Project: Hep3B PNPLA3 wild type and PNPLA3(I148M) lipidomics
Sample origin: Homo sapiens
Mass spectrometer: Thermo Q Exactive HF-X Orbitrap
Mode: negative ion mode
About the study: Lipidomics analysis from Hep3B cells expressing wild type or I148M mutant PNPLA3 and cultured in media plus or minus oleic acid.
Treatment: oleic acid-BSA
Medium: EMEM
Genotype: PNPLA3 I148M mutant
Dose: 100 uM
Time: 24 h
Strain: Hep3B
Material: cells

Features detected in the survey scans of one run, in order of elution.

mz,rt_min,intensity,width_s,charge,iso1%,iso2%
220.8835,9.84,6.0e4,6,-,-,-
901.5799,9.84,6.0e4,21,-,-,-
707.4667,9.84,5.2e4,14,-,-,-
221.1347,9.84,4.9e4,4,-,-,-
256.9549,9.84,4.1e4,7,-,-,-
214.1346,9.86,1.4e5,124,-,-,-
846.5300,9.86,8.5e4,12,-,-,-
211.0971,9.86,7.6e4,16,-,-,-
221.1544,9.86,7.3e4,14,-,-,-
830.5940,9.86,7.0e4,10,-,-,-
967.4962,9.86,6.9e4,6,-,-,-
820.5696,9.86,6.9e4,13,-,-,-
269.2125,9.86,6.4e4,14,-,-,-
743.6343,9.86,5.9e4,18,-,-,-
214.4921,9.88,1.5e5,12,-,-,-
220.8771,9.88,9.8e4,76,-,-,-
968.5066,9.88,6.8e4,6,-,-,-
843.5198,9.89,1.3e5,24,-,-,-
406.1847,9.89,4.4e4,6,-,-,-
756.5189,9.90,7.9e4,9,-,-,-
737.5783,9.90,5.5e4,8,-,-,-
718.4822,9.92,3.0e5,6,-,-,-
836.5441,9.92,1.6e5,16,1,52,-
664.4768,9.92,6.5e4,8,1,47,-
754.4642,9.92,4.1e4,6,-,-,-
430.0691,9.95,5.5e4,13,-,-,-
297.0591,9.95,3.7e4,7,-,-,-
763.5617,9.97,2.2e5,10,1,45,-
1297.7632,9.97,1.3e5,10,1,80,33
384.9352,9.97,1.2e5,13,-,-,-
712.4928,9.98,3.2e5,9,-,-,-
210.9687,9.98,3.9e4,19,-,-,-
239.1286,10.00,4.9e4,13,-,-,-
815.5612,10.00,4.0e4,10,-,-,-
748.4880,10.01,1.4e5,4,-,-,-
1110.6946,10.01,8.3e4,12,1,40,-
927.5223,10.01,5.7e4,5,1,58,-
310.9309,10.01,5.4e4,27,-,-,-
378.9184,10.01,5.3e4,21,-,-,-
1064.6940,10.01,4.6e4,9,-,-,-
514.8929,10.01,3.8e4,10,-,-,-
748.5692,10.03,2.5e5,12,1,22,-
830.4953,10.03,1.3e5,7,1,42,-
730.5476,10.03,9.4e4,6,1,34,-
529.3899,10.03,8.1e4,6,1,39,-
740.5229,10.03,7.2e4,29,1,53,-
595.3255,10.03,5.0e4,30,-,-,-
898.4835,10.03,4.9e4,7,-,-,-
684.5038,10.03,4.8e4,4,-,-,-
876.5002,10.03,4.2e4,9,-,-,-
785.5345,10.04,1.3e5,8,1,46,-
862.5601,10.04,1.3e5,14,1,70,-
735.4867,10.04,3.9e4,14,-,-,-
738.5219,10.06,6.0e4,9,-,-,-
769.5043,10.07,1.5e5,6,1,69,-
1109.6943,10.07,1.1e5,11,-,-,-
1152.6257,10.07,6.5e4,9,-,-,-
780.4805,10.07,5.9e4,12,-,-,-
1220.6108,10.07,3.7e4,7,-,-,-
868.5319,10.09,1.4e5,19,-,-,-
1272.6280,10.09,7.8e4,6,1,74,-
1085.6585,10.09,7.2e4,11,1,83,-
236.9298,10.09,5.4e4,19,-,-,-
1022.4922,10.09,4.6e4,14,-,-,-
1028.5069,10.09,4.5e4,14,-,-,-
530.3100,10.09,3.6e4,14,-,-,-
744.4969,10.10,6.3e4,8,-,-,-
783.5877,10.10,4.5e4,14,-,-,-
834.5285,10.12,2.4e5,10,1,44,-
1204.6434,10.12,2.2e5,9,1,52,24
1063.6906,10.12,6.2e4,11,-,-,-
761.5726,10.12,5.2e4,14,-,-,-
879.5795,10.12,4.9e4,17,-,-,-
499.4353,10.12,4.2e4,13,-,-,-
204.9399,10.12,4.0e4,20,-,-,-
892.5328,10.13,2.6e5,14,1,51,-
1058.6413,10.13,1.6e5,8,1,73,57
1198.6246,10.13,7.7e4,6,1,57,-
1848.2077,10.13,7.4e4,5,1,87,69
1153.6340,10.13,5.5e4,7,-,-,-
1221.6184,10.13,4.8e4,9,-,-,-
218.8775,10.13,4.4e4,29,-,-,-
243.1599,10.13,4.2e4,14,-,-,-
215.1286,10.13,3.9e4,20,-,-,-
229.1443,10.15,4.3e4,26,-,-,-
486.9969,10.15,4.1e4,19,-,-,-
629.4430,10.15,3.6e4,17,-,-,-
426.4035,10.15,3.6e4,22,-,-,-
960.5200,10.16,9.3e4,14,-,-,-
954.5030,10.16,4.7e4,10,-,-,-
854.5755,10.16,4.5e4,5,-,-,-
895.5349,10.18,8.6e4,5,1,66,-
825.5016,10.18,4.8e4,5,-,-,-
788.5203,10.18,3.7e4,4,-,-,-
765.5240,10.19,9.5e4,10,-,-,-
813.4894,10.19,5.2e4,14,-,-,-
919.5515,10.21,1.8e5,9,-,-,-
871.5343,10.21,1.3e5,6,1,59,-
961.5233,10.21,5.8e4,12,-,-,-
866.4502,10.21,4.4e4,4,-,-,-
804.4796,10.22,2.7e5,7,1,45,-
872.4672,10.22,1.1e5,8,-,-,-
986.5353,10.22,9.6e4,13,-,-,-
804.5747,10.22,5.1e4,7,-,-,-
314.1122,10.22,4.9e4,22,-,-,-
409.3108,10.22,4.3e4,13,-,-,-
232.9310,10.24,8.7e4,5,-,-,-
233.9303,10.24,7.6e4,38,-,-,-
980.5178,10.24,6.0e4,6,-,-,-
359.0710,10.24,4.6e4,5,-,-,-
269.1314,10.24,4.2e4,6,-,-,-
918.5485,10.25,3.3e5,13,-,-,-
644.4662,10.25,8.3e4,9,-,-,-
685.5053,10.25,4.7e4,10,-,-,-
299.2590,10.25,4.4e4,6,-,-,-
249.9779,10.27,2.3e5,5,-,-,-
619.4667,10.27,6.6e4,24,-,-,-
236.9295,10.27,5.5e4,6,-,-,-
736.5838,10.28,7.0e4,12,-,-,-
752.5444,10.28,6.9e4,8,-,-,-
920.5539,10.28,6.6e4,13,-,-,-
720.5901,10.30,2.1e5,14,1,74,-
803.5542,10.30,9.9e4,18,-,-,-
967.4734,10.30,7.4e4,8,-,-,-
1028.4413,10.30,7.3e4,5,-,-,-
876.4959,10.30,7.2e4,8,-,-,-
227.0922,10.30,7.0e4,17,-,-,-
462.3228,10.30,6.0e4,7,-,-,-
297.2433,10.30,5.7e4,8,-,-,-
1568.0670,10.30,5.0e4,4,-,-,-
1526.0196,10.31,7.7e4,4,-,-,-
474.2859,10.31,6.4e4,9,-,-,-
782.5346,10.31,5.1e4,22,-,-,-
813.5498,10.33,2.9e5,13,-,-,-
694.4816,10.33,2.5e5,7,1,40,-
898.4820,10.33,2.4e5,7,1,44,25
732.6253,10.33,1.9e5,15,-,-,-
892.4662,10.33,1.6e5,7,1,50,-
735.5809,10.33,1.4e5,23,-,-,-
960.4533,10.33,1.0e5,7,-,-,-
708.5190,10.33,9.5e4,13,-,-,-
684.5025,10.33,8.5e4,6,-,-,-
551.4791,10.33,6.2e4,14,-,-,-
687.4804,10.33,5.9e4,4,-,-,-
311.2228,10.33,5.2e4,10,-,-,-
214.4960,10.34,1.5e5,5,-,-,-
966.4709,10.34,1.1e5,9,-,-,-
815.5066,10.34,1.0e5,6,1,49,-
1273.7626,10.34,7.8e4,4,-,-,-
762.8882,10.34,6.5e4,7,-,-,-
820.5134,10.36,2.2e5,8,1,46,-
302.8332,10.36,6.3e4,9,-,-,-
571.4694,10.37,1.4e5,6,-,-,-
744.5957,10.37,8.6e4,4,-,-,-
801.6133,10.37,6.8e4,8,-,-,-
215.1284,10.37,4.6e4,8,-,-,-
271.2278,10.37,4.5e4,7,-,-,-
215.0921,10.37,4.1e4,18,-,-,-
508.4732,10.39,2.0e5,6,1,35,-
951.5217,10.39,1.4e5,4,-,-,-
815.6505,10.39,1.2e5,18,-,-,-
786.5087,10.39,9.8e4,7,-,-,-
1537.0470,10.39,8.9e4,8,1,76,-
724.4928,10.40,3.3e5,7,1,48,-
294.1794,10.40,7.8e4,18,-,-,-
702.5076,10.40,7.1e4,15,-,-,-
212.9788,10.42,3.2e5,113,-,-,-
713.4961,10.42,1.9e5,8,-,-,-
481.3323,10.42,1.3e5,18,-,-,-
796.5909,10.42,1.3e5,12,-,-,-
908.6227,10.42,9.8e4,5,-,-,-
1459.1531,10.42,7.4e4,6,-,-,-
733.4839,10.42,7.2e4,9,-,-,-
844.5956,10.43,3.4e5,13,1,44,-
847.5348,10.43,2.3e5,6,-,-,-
859.5868,10.43,1.8e5,13,1,70,-
795.6347,10.43,1.8e5,42,-,-,-
953.5364,10.43,1.4e5,6,-,-,-
699.6174,10.43,1.3e5,12,-,-,-
467.4466,10.43,1.2e5,22,-,-,-
877.5794,10.43,1.1e5,13,-,-,-
971.4786,10.43,1.1e5,8,-,-,-
737.5765,10.43,9.8e4,20,-,-,-
894.5445,10.43,7.2e4,22,-,-,-
727.6002,10.45,1.6e5,23,-,-,-
816.6540,10.45,9.3e4,14,-,-,-
722.5878,10.45,7.1e4,13,-,-,-
840.6196,10.45,6.9e4,4,-,-,-
701.4968,10.45,6.2e4,4,-,-,-
909.5519,10.46,1.8e5,5,-,-,-
823.6238,10.46,1.5e5,8,1,63,-
674.4768,10.46,9.8e4,16,-,-,-
297.1622,10.46,8.8e4,14,-,-,-
730.5809,10.46,7.8e4,15,-,-,-
839.6132,10.46,7.3e4,15,-,-,-
849.5652,10.48,2.7e5,11,-,-,-
795.5873,10.48,2.5e5,18,-,-,-
977.4947,10.48,1.5e5,9,1,55,-
244.9852,10.48,1.5e5,167,-,-,-
829.5938,10.48,1.2e5,7,-,-,-
